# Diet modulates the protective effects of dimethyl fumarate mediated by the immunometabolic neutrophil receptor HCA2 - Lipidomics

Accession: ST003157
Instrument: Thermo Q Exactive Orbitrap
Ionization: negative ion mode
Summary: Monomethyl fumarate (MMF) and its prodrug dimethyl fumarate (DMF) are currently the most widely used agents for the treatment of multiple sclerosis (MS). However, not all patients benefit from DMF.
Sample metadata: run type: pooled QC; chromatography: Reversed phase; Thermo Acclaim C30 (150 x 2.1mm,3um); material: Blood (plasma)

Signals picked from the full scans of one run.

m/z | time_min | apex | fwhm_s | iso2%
1712.2013 | 12.78 | 2.3e5 | 26 | -
939.6106 | 12.78 | 2.1e5 | 29 | -
1568.1884 | 12.78 | 1.7e5 | 21 | -
821.6175 | 12.78 | 1.0e5 | 23 | -
1662.1846 | 12.82 | 5.9e5 | 14 | -
1537.5468 | 12.82 | 4.9e5 | 14 | -
1143.7433 | 12.82 | 4.8e5 | 14 | -
1591.2383 | 12.82 | 4.4e5 | 17 | 54
1605.2234 | 12.82 | 3.3e5 | 13 | -
794.5325 | 12.82 | 3.3e5 | 13 | -
756.5927 | 12.82 | 3.2e5 | 17 | -
1572.0354 | 12.82 | 3.2e5 | 17 | -
1617.2528 | 12.82 | 3.1e5 | 17 | -
864.6105 | 12.82 | 2.8e5 | 13 | -
1659.2276 | 12.82 | 2.6e5 | 23 | -
1585.9399 | 12.82 | 2.2e5 | 13 | -
1551.0512 | 12.82 | 1.6e5 | 14 | -
1728.2294 | 12.82 | 1.3e5 | 29 | -
760.5853 | 12.82 | 1.0e5 | 23 | -
1514.1518 | 12.88 | 6.5e5 | 13 | -
832.5027 | 12.88 | 6.2e5 | 17 | -
1766.1463 | 12.88 | 5.9e5 | 17 | 60
820.5496 | 12.88 | 4.3e5 | 17 | -
2382.8005 | 12.88 | 4.1e5 | 13 | -
992.5505 | 12.88 | 3.8e5 | 23 | -
1835.1353 | 12.88 | 3.3e5 | 23 | -
756.5555 | 12.88 | 3.3e5 | 13 | -
861.6314 | 12.88 | 2.8e5 | 21 | -
653.5852 | 12.88 | 2.7e5 | 13 | -
2502.8325 | 12.88 | 2.6e5 | 17 | -
980.5465 | 12.88 | 2.4e5 | 26 | -
1604.2154 | 12.88 | 2.0e5 | 13 | -
1632.2195 | 12.88 | 1.8e5 | 21 | -
1131.6030 | 12.88 | 1.7e5 | 23 | -
1613.1914 | 12.88 | 1.6e5 | 17 | -
1638.2089 | 12.88 | 1.6e5 | 20 | -
1019.5390 | 12.88 | 1.4e5 | 20 | -
362.1670 | 12.88 | 1.2e5 | 125 | -
2624.7366 | 12.88 | 9.9e4 | 14 | -
2430.8647 | 12.95 | 9.1e5 | 14 | -
1540.1681 | 12.95 | 9.0e5 | 14 | 49
914.6126 | 12.95 | 6.5e5 | 26 | -
2543.7859 | 12.95 | 6.4e5 | 23 | -
794.5698 | 12.95 | 5.1e5 | 17 | -
849.5950 | 12.95 | 4.9e5 | 26 | -
773.5334 | 12.95 | 4.6e5 | 20 | -
894.6205 | 12.95 | 4.6e5 | 20 | -
2434.8419 | 12.95 | 4.0e5 | 14 | -
1610.1846 | 12.95 | 3.8e5 | 17 | -
1634.2333 | 12.95 | 3.5e5 | 20 | 45
962.5698 | 12.95 | 2.7e5 | 23 | -
1609.1570 | 12.95 | 2.3e5 | 14 | -
1486.9025 | 12.95 | 2.1e5 | 14 | -
1705.1909 | 12.95 | 2.0e5 | 23 | -
2490.8135 | 12.95 | 1.7e5 | 14 | -
874.6213 | 12.95 | 1.6e5 | 17 | -
917.5852 | 12.95 | 1.5e5 | 39 | -
892.5662 | 12.95 | 1.4e5 | 27 | -
916.5707 | 12.95 | 1.3e5 | 33 | -
870.6225 | 12.99 | 8.8e5 | 20 | -
778.5774 | 12.99 | 7.0e5 | 24 | -
2498.8471 | 12.99 | 4.8e5 | 17 | -
869.6748 | 12.99 | 3.4e5 | 17 | -
1251.7910 | 12.99 | 2.9e5 | 14 | -
1666.3304 | 12.99 | 2.9e5 | 13 | -
1702.2186 | 12.99 | 2.5e5 | 20 | -
1237.8159 | 12.99 | 2.0e5 | 13 | -
840.5753 | 12.99 | 2.0e5 | 23 | -
937.6609 | 12.99 | 1.7e5 | 13 | -
1789.1986 | 12.99 | 1.1e5 | 17 | -
1779.2435 | 13.06 | 7.6e5 | 16 | 49
979.5399 | 13.06 | 5.8e5 | 26 | -
836.5815 | 13.06 | 5.4e5 | 29 | -
2566.8404 | 13.06 | 3.3e5 | 17 | 104
2611.7690 | 13.06 | 2.9e5 | 23 | -
982.5979 | 13.06 | 2.4e5 | 32 | -
1834.1267 | 13.06 | 2.2e5 | 20 | -
1678.1710 | 13.06 | 1.9e5 | 23 | -
1001.5911 | 13.06 | 1.7e5 | 16 | -
1902.1155 | 13.06 | 1.6e5 | 19 | -
2634.8188 | 13.06 | 1.6e5 | 16 | -
1746.1580 | 13.06 | 1.6e5 | 26 | 65
886.5994 | 13.06 | 1.5e5 | 13 | -
944.6184 | 13.06 | 1.5e5 | 23 | -
1838.1957 | 13.06 | 1.3e5 | 13 | -
1773.1729 | 13.06 | 1.3e5 | 29 | -
2747.7382 | 13.06 | 1.1e5 | 13 | -
1904.1260 | 13.06 | 1.1e5 | 13 | -
786.6006 | 13.06 | 1.0e5 | 29 | -
1030.5557 | 13.06 | 9.6e4 | 37 | -
991.6353 | 13.11 | 8.3e5 | 19 | 16
908.6397 | 13.11 | 6.7e5 | 22 | 17
1046.5257 | 13.11 | 5.4e5 | 32 | 24
1892.1612 | 13.11 | 5.1e5 | 16 | 62
1847.2310 | 13.11 | 3.6e5 | 13 | 52
1059.6228 | 13.11 | 3.6e5 | 20 | 24
1960.1474 | 13.11 | 2.9e5 | 17 | 60
1050.5872 | 13.11 | 2.7e5 | 16 | -
890.5679 | 13.11 | 2.5e5 | 32 | -
1915.2174 | 13.11 | 2.0e5 | 9 | -
